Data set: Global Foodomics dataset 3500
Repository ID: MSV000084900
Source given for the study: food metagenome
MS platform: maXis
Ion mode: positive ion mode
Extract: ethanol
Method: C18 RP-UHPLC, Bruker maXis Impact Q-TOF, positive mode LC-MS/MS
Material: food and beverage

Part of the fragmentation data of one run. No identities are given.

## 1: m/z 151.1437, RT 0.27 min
58.0675: 19%; 61.0114: 8%; 76.0761: 100%; 77.0801: 6%; 135.0312: 16%; 135.0566: 5%

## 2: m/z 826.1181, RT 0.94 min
146.0598: 2%; 188.0703: 24%; 189.0738: 4%; 203.0513: 2%; 205.0966: 18%; 206.0986: 1%; 621.9213: 2%; 622.0291: 100%; 623.0328: 15%; 624.0322: 1%

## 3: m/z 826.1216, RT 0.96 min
146.0581: 1%; 188.0701: 25%; 189.0719: 4%; 205.0975: 17%; 206.0992: 2%; 540.0063: 1%; 622.0291: 100%; 623.0331: 13%; 624.0370: 3%; 644.0058: 1%

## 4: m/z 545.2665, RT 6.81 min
86.0964: 4%; 104.1067: 31%; 146.9814: 13%; 184.0733: 100%; 185.0757: 5%; 337.2749: 8%; 367.1942: 5%; 483.2490: 63%; 484.2529: 23%; 503.1876: 14%; 505.2326: 8%; 521.1964: 7%; 526.3301: 5%; 542.3226: 9%

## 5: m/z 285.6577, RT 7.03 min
86.0976: 28%; 104.1066: 42%; 112.9903: 36%; 124.9981: 33%; 131.0018: 25%; 136.9281: 24%; 139.0322: 27%; 149.0119: 29%; 154.9418: 46%; 172.9501: 22%; 184.0730: 100%; 190.9618: 20%; 198.9682: 45%; 216.9789: 21%

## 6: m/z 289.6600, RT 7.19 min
104.1055: 43%; 112.9909: 17%; 124.9990: 20%; 131.0024: 26%; 136.9320: 15%; 154.9408: 22%; 167.0457: 17%; 184.0746: 100%; 196.9298: 19%; 198.9683: 34%; 214.9419: 22%; 216.9805: 35%; 228.9822: 15%; 256.0019: 30%

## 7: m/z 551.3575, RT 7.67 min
88.0372: 4%; 125.0010: 8%; 155.0076: 7%; 173.0183: 6%; 184.0738: 100%; 185.0758: 8%; 367.3212: 55%; 368.3248: 13%; 380.3138: 8%; 447.2895: 4%; 551.3553: 100%

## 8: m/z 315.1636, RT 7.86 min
97.9675: 4%; 110.9749: 4%; 115.9744: 4%; 128.9855: 4%; 133.9908: 3%; 137.0282: 4%; 146.9992: 3%; 183.0705: 3%; 203.0587: 3%; 216.0669: 3%; 217.0741: 3%; 225.0796: 4%; 243.0889: 4%; 315.1635: 100%

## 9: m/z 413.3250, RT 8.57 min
319.1953: 3%; 337.2051: 12%; 338.2091: 3%; 413.3247: 100%

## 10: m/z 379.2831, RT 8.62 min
131.0015: 11%; 149.0148: 16%; 167.0207: 6%; 321.2074: 7%; 339.2229: 20%; 340.2234: 18%; 357.2341: 11%; 358.2397: 5%; 379.2820: 100%

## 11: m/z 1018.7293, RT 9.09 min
184.0732: 100%; 185.0746: 5%; 1018.7257: 12%

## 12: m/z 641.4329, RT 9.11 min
641.4365: 100%

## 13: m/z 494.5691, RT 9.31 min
492.5516: 12%; 494.5664: 100%

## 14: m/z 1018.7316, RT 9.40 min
184.0735: 100%; 185.0765: 5%; 186.0797: 1%; 1018.7257: 18%

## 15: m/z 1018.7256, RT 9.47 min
184.0731: 100%; 185.0755: 5%; 627.5356: 1%; 1018.7303: 17%

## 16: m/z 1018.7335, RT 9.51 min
124.9991: 1%; 184.0287: 1%; 184.0731: 100%; 185.0775: 5%; 627.5344: 1%; 1018.7259: 16%

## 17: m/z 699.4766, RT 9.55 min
123.1185: 4%; 149.1324: 4%; 184.0748: 9%; 265.2496: 4%; 266.2515: 3%; 279.2721: 4%; 308.2967: 4%; 313.2706: 14%; 339.2912: 85%; 340.2943: 15%; 364.2608: 14%; 561.5376: 5%; 562.5190: 3%; 699.4739: 100%

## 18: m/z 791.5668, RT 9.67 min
125.0003: 2%; 146.9800: 2%; 184.0732: 100%; 185.0754: 7%; 267.2691: 1%; 341.3053: 2%; 603.5349: 15%; 604.5398: 8%; 605.5507: 20%; 606.5559: 9%; 607.5557: 2%; 731.4985: 2%; 788.6231: 2%; 789.6183: 2%

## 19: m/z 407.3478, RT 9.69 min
125.0008: 12%; 184.0737: 100%; 185.0771: 8%; 262.2529: 3%; 263.2598: 3%; 264.2704: 45%; 265.2744: 6%

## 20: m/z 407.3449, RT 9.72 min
86.0979: 3%; 124.9993: 14%; 184.0738: 100%; 185.0753: 5%; 262.2534: 3%; 264.2689: 50%; 265.2718: 8%; 266.2776: 3%

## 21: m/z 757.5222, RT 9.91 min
124.9995: 2%; 184.0733: 100%; 185.0769: 5%; 365.3103: 1%; 613.5554: 3%; 614.5612: 2%; 755.4591: 1%; 757.5193: 19%

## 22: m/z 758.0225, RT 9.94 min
184.0735: 100%; 185.0770: 5%; 613.5620: 2%; 614.5587: 1%; 755.4525: 1%; 756.5163: 2%; 758.0226: 16%

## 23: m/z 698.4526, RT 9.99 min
184.0754: 11%; 266.2852: 3%; 279.2699: 4%; 311.2944: 7%; 313.2736: 4%; 337.2753: 7%; 339.2910: 17%; 364.2600: 5%; 384.3175: 3%; 675.4582: 4%; 675.9500: 3%; 695.4789: 4%; 698.4509: 100%

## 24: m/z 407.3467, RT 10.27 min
86.0886: 4%; 125.0005: 6%; 184.0733: 100%; 185.0750: 7%; 264.2692: 44%; 265.2730: 11%; 405.1750: 4%

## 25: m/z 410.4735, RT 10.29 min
184.0733: 37%; 185.0762: 3%; 264.2685: 17%; 265.2702: 9%; 410.4725: 100%

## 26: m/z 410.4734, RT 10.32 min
184.0739: 16%; 185.0751: 2%; 264.2669: 9%; 265.2687: 5%; 410.4735: 100%

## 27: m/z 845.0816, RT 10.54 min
117.0898: 2%; 175.1338: 1%; 184.0732: 10%; 389.2550: 2%; 505.3388: 2%; 547.4745: 1%; 563.3829: 2%; 564.3834: 2%; 575.5048: 3%; 795.5399: 2%; 841.6904: 5%; 842.6896: 4%; 843.5724: 9%; 845.0836: 100%

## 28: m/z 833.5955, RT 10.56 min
117.0904: 9%; 157.1035: 9%; 175.1321: 10%; 184.0740: 100%; 389.2508: 7%; 447.2930: 11%; 505.3373: 8%; 621.4180: 7%; 679.4559: 9%; 776.5894: 8%; 829.5522: 10%; 830.0626: 36%; 830.5610: 25%; 831.0583: 10%

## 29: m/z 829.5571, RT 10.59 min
157.1227: 6%; 184.0735: 100%; 447.2924: 7%; 505.3358: 10%; 563.3766: 8%; 621.4168: 9%; 643.4751: 8%; 649.5193: 7%; 679.4605: 7%; 767.4805: 6%; 773.5203: 6%; 795.5504: 6%; 826.5520: 9%; 829.5573: 99%

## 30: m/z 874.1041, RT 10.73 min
157.1024: 2%; 175.1329: 2%; 184.0739: 9%; 447.2985: 2%; 563.3759: 3%; 573.4879: 1%; 575.5114: 2%; 621.4184: 2%; 679.4548: 2%; 795.5433: 2%; 870.7232: 12%; 871.7349: 5%; 872.6008: 8%; 874.1053: 100%

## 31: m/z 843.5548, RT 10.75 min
184.0717: 4%; 200.1201: 3%; 417.2470: 2%; 533.3306: 2%; 575.5065: 3%; 649.4044: 2%; 699.5372: 5%; 700.5413: 4%; 707.4536: 2%; 782.5570: 2%; 820.5582: 2%; 841.5778: 2%; 841.6920: 2%; 843.5562: 100%

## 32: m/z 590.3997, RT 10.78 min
310.3148: 5%; 587.4985: 4%; 587.5516: 29%; 588.5547: 13%; 590.4015: 100%

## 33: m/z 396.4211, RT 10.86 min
172.1704: 13%; 184.0732: 7%; 284.2921: 10%; 396.4213: 100%

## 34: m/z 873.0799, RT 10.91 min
87.0423: 2%; 157.1236: 1%; 184.0701: 2%; 200.1196: 2%; 229.1419: 1%; 475.2892: 3%; 533.3353: 1%; 591.3781: 1%; 649.4141: 3%; 869.7218: 16%; 870.5905: 1%; 870.7244: 13%; 871.0898: 1%; 873.0795: 100%

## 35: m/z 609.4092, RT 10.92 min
280.2636: 5%; 282.2763: 4%; 282.3155: 7%; 310.3081: 4%; 467.3172: 4%; 564.5527: 3%; 607.5226: 4%; 609.4113: 100%

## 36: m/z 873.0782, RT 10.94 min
87.0446: 2%; 184.0742: 2%; 417.2499: 2%; 475.2862: 2%; 533.3287: 2%; 591.3740: 2%; 649.4118: 2%; 707.4603: 1%; 765.4965: 1%; 823.5386: 1%; 869.7224: 16%; 870.6005: 1%; 870.7271: 9%; 873.0786: 100%

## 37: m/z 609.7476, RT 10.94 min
282.2788: 3%; 282.3099: 6%; 310.3061: 3%; 467.3080: 2%; 563.5637: 2%; 607.5218: 3%; 609.7479: 100%

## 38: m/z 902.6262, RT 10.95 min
117.0916: 1%; 175.1342: 2%; 184.0741: 2%; 186.1214: 2%; 215.1434: 2%; 447.2921: 2%; 505.3318: 2%; 621.4214: 2%; 679.4697: 2%; 735.4940: 2%; 795.5463: 2%; 872.5641: 2%; 873.0699: 1%; 902.6243: 100%

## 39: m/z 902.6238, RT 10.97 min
117.0908: 1%; 157.1039: 2%; 389.2545: 2%; 447.2976: 2%; 505.3346: 2%; 563.3802: 3%; 601.5115: 1%; 621.4158: 2%; 622.4203: 1%; 679.4610: 1%; 735.4976: 1%; 737.5085: 2%; 853.5964: 2%; 902.6237: 100%

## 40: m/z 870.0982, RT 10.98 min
87.0435: 35%; 184.0727: 26%; 200.1221: 28%; 417.2490: 33%; 475.2911: 30%; 533.3331: 31%; 649.4204: 36%; 707.4636: 20%; 725.5486: 40%; 726.5554: 33%; 810.6074: 21%; 811.6024: 21%; 849.5742: 22%; 867.7048: 100%

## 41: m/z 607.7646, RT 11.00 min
282.2972: 95%; 447.2917: 100%; 520.5773: 68%; 605.4285: 75%

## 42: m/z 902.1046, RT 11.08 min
87.0444: 2%; 99.0788: 1%; 184.0739: 1%; 417.2471: 2%; 475.2896: 2%; 533.3258: 2%; 591.3727: 2%; 649.4155: 2%; 707.4500: 2%; 765.4958: 2%; 823.5452: 2%; 899.6147: 1%; 900.1155: 2%; 902.0994: 100%

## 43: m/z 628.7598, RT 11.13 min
625.3002: 5%; 625.4020: 4%; 626.3185: 3%; 628.7603: 100%

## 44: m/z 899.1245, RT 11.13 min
87.0447: 38%; 117.0912: 38%; 203.1308: 52%; 533.3278: 91%; 591.3844: 45%; 649.4071: 61%; 707.4589: 100%; 708.4592: 39%; 766.5032: 44%; 823.5481: 42%; 878.6198: 39%; 879.0989: 44%; 895.7278: 82%; 896.7398: 84%

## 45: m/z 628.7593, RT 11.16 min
447.2929: 3%; 467.3002: 2%; 505.3414: 3%; 585.5381: 2%; 612.4107: 2%; 621.4247: 2%; 625.3102: 2%; 625.3990: 3%; 628.7583: 100%

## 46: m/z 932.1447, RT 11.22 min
186.1251: 3%; 389.2560: 2%; 447.3023: 2%; 563.3811: 2%; 621.4235: 1%; 679.4574: 2%; 737.4968: 1%; 853.5869: 2%; 930.4915: 2%; 930.6198: 35%; 932.1460: 100%

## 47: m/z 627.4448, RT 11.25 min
351.2259: 15%; 380.2467: 17%; 389.2526: 14%; 612.7418: 19%; 624.0314: 100%; 624.3864: 44%; 625.0318: 20%; 625.3052: 28%; 625.3912: 33%

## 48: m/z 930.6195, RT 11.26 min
87.0445: 3%; 184.0717: 2%; 200.1272: 2%; 475.2797: 1%; 533.3290: 2%; 591.3780: 2%; 649.4095: 1%; 707.4598: 2%; 765.4938: 2%; 823.5326: 1%; 908.1433: 1%; 928.1359: 3%; 928.6516: 1%; 930.6213: 100%

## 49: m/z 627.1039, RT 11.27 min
447.2962: 12%; 613.0873: 10%; 621.4179: 12%; 623.3813: 13%; 624.0324: 100%; 624.3793: 37%; 625.0226: 11%; 625.3090: 15%; 625.3964: 22%

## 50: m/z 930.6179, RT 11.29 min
87.0440: 1%; 157.1234: 3%; 184.0730: 1%; 200.1193: 1%; 417.2517: 2%; 475.2890: 3%; 533.3306: 2%; 591.3726: 2%; 649.4139: 2%; 707.4546: 3%; 765.5109: 2%; 881.5860: 1%; 928.6416: 2%; 930.6201: 100%

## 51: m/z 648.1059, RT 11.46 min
252.2707: 2%; 264.2697: 17%; 265.2701: 2%; 282.2814: 3%; 389.2534: 2%; 438.2970: 1%; 447.2947: 1%; 475.2855: 1%; 539.8632: 1%; 614.6252: 1%; 632.0906: 1%; 632.4232: 2%; 632.6432: 2%; 648.1064: 100%

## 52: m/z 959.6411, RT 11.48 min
87.0447: 2%; 184.0710: 2%; 417.2428: 2%; 533.3333: 3%; 591.3672: 2%; 649.4192: 2%; 707.4666: 2%; 765.4988: 2%; 881.5886: 2%; 939.6211: 1%; 957.1544: 2%; 959.6391: 100%

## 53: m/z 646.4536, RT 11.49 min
252.2589: 15%; 264.2685: 100%; 282.2787: 24%; 351.2248: 15%; 389.2496: 11%; 438.2865: 11%; 447.2996: 12%; 475.2831: 10%; 505.3402: 11%; 533.3436: 11%; 621.4211: 9%; 632.0801: 17%; 632.4235: 21%; 632.7582: 16%

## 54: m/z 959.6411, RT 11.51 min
87.0437: 2%; 99.0838: 1%; 117.0902: 1%; 157.1203: 1%; 200.1179: 1%; 563.3792: 1%; 591.3746: 2%; 649.4164: 3%; 679.4530: 1%; 765.4985: 2%; 957.1655: 2%; 959.6395: 100%

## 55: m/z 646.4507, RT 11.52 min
264.2681: 100%; 282.2834: 25%; 587.4711: 20%; 632.0499: 14%; 632.4180: 19%; 632.7570: 15%; 633.4255: 15%; 643.4713: 15%

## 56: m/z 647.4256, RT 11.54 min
264.2705: 48%; 282.2801: 16%; 380.2468: 5%; 563.3711: 5%; 632.0849: 15%; 632.4325: 5%; 632.7593: 6%; 647.4209: 100%

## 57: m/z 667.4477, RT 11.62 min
651.4365: 3%; 651.7703: 4%; 664.5016: 4%; 667.4517: 100%

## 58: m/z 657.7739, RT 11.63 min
654.4263: 6%; 657.7751: 100%

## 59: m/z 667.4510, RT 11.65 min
99.0843: 2%; 409.2629: 2%; 438.2905: 2%; 481.3073: 2%; 621.4205: 2%; 646.4319: 3%; 651.4352: 4%; 651.7692: 3%; 652.1176: 2%; 664.5012: 2%; 667.4526: 100%

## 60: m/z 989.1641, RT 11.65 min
986.6902: 3%; 987.1813: 3%; 989.1658: 100%

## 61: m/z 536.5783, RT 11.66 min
282.2787: 3%; 284.2975: 4%; 536.5796: 100%

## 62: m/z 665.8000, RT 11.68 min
186.1247: 27%; 389.2480: 29%; 438.2912: 29%; 452.2792: 28%; 533.3298: 40%; 651.4371: 62%; 651.7689: 100%; 652.1047: 37%

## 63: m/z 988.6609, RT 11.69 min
475.2932: 2%; 737.5072: 3%; 986.1862: 3%; 986.6827: 3%; 988.6620: 100%

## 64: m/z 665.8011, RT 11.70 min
175.1342: 42%; 311.2892: 39%; 389.2438: 33%; 409.2691: 52%; 438.2938: 38%; 447.2958: 61%; 452.2864: 27%; 510.8272: 26%; 621.4124: 28%; 651.4459: 100%; 651.7706: 85%; 652.1174: 64%

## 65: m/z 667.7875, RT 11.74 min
351.2274: 1%; 371.2406: 1%; 380.2462: 1%; 409.2720: 1%; 423.2645: 1%; 447.2906: 1%; 621.4211: 1%; 651.4367: 1%; 651.7769: 2%; 652.1132: 1%; 652.4474: 1%; 665.5236: 1%; 666.2628: 1%; 667.7888: 100%

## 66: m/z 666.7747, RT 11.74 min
380.2512: 4%; 389.2542: 5%; 409.2664: 4%; 438.2784: 4%; 447.2998: 4%; 452.2905: 3%; 467.3123: 3%; 563.3787: 5%; 621.4097: 4%; 649.4129: 4%; 651.4418: 6%; 652.1004: 4%; 652.4296: 4%; 666.7711: 100%

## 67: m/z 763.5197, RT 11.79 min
59.0631: 2%; 101.0708: 70%; 102.0743: 5%; 124.9993: 2%; 184.0728: 100%; 185.0786: 6%; 623.5063: 12%; 624.5145: 5%; 625.5172: 2%; 707.4968: 2%; 760.5268: 2%; 760.5855: 9%; 761.5952: 7%

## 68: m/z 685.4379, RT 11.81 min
685.4379: 100%

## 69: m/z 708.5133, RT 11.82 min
439.2018: 9%; 495.2663: 65%; 496.2697: 29%; 551.3287: 80%; 552.3323: 29%; 553.3378: 8%; 607.3921: 96%; 608.3972: 41%; 609.3967: 6%; 663.4570: 100%; 664.4575: 47%; 665.4621: 13%; 705.7889: 4%; 708.5074: 10%

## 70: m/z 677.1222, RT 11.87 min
539.3506: 5%; 677.1188: 100%

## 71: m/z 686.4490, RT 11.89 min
452.2913: 2%; 533.3282: 2%; 670.7827: 6%; 671.1272: 6%; 671.4495: 2%; 671.7914: 2%; 683.4391: 3%; 684.4413: 2%; 686.4510: 100%

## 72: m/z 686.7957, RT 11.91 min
157.1230: 2%; 423.2577: 2%; 438.2907: 2%; 452.2866: 3%; 475.2874: 2%; 533.3336: 2%; 670.7891: 8%; 671.1246: 4%; 671.7892: 2%; 684.4351: 2%; 686.7939: 100%

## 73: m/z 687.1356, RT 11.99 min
117.0915: 1%; 351.7241: 1%; 409.7678: 2%; 447.2902: 1%; 467.3107: 1%; 559.5128: 1%; 615.4989: 6%; 616.5031: 8%; 617.4976: 1%; 670.7825: 2%; 671.1292: 1%; 671.4518: 2%; 685.4344: 12%; 687.1367: 100%

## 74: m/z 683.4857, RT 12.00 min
380.2446: 7%; 409.2696: 5%; 438.2933: 9%; 467.3082: 5%; 496.3303: 9%; 505.3336: 6%; 615.4952: 100%; 616.5031: 37%; 617.5055: 7%; 670.8029: 8%; 671.1017: 5%; 671.4595: 5%

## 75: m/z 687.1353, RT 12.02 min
380.2464: 1%; 389.2552: 1%; 447.2923: 1%; 615.4949: 3%; 616.5022: 4%; 617.5004: 1%; 670.7854: 1%; 671.1161: 1%; 685.3710: 1%; 685.4380: 8%; 687.1360: 100%

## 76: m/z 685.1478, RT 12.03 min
409.2674: 23%; 438.2854: 13%; 438.7865: 15%; 467.3056: 13%; 554.3633: 13%; 554.8764: 12%; 615.4969: 100%; 616.5016: 40%; 617.5006: 22%; 621.4293: 16%; 671.1160: 13%; 681.9478: 12%; 683.4432: 25%

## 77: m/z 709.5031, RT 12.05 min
641.5130: 100%; 642.5154: 57%; 643.5193: 7%; 686.8049: 15%; 687.1392: 14%; 705.8027: 15%; 706.1313: 14%; 706.4711: 9%; 706.8188: 4%; 707.1450: 3%

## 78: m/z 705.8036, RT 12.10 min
641.5117: 10%; 686.7952: 7%; 687.1351: 9%; 687.4747: 17%; 705.8002: 100%

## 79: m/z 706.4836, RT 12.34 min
389.2527: 2%; 438.2917: 2%; 621.4186: 1%; 679.4684: 2%; 706.4824: 100%

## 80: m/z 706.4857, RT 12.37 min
438.2896: 2%; 447.2998: 2%; 496.3245: 1%; 690.4583: 1%; 706.4832: 100%

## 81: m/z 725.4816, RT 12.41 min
685.4354: 18%; 686.4429: 8%; 706.1444: 23%; 706.4924: 16%; 706.8218: 14%; 709.4807: 9%; 710.1602: 8%; 725.4846: 100%

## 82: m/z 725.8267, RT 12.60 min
685.4379: 14%; 725.8295: 100%

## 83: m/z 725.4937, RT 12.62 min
685.4262: 6%; 725.4957: 100%

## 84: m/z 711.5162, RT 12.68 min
643.4556: 7%; 643.5292: 100%; 644.5308: 36%

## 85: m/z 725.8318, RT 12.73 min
685.4426: 4%; 686.4420: 3%; 725.8316: 100%

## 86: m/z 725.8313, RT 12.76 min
685.4415: 3%; 725.8317: 100%
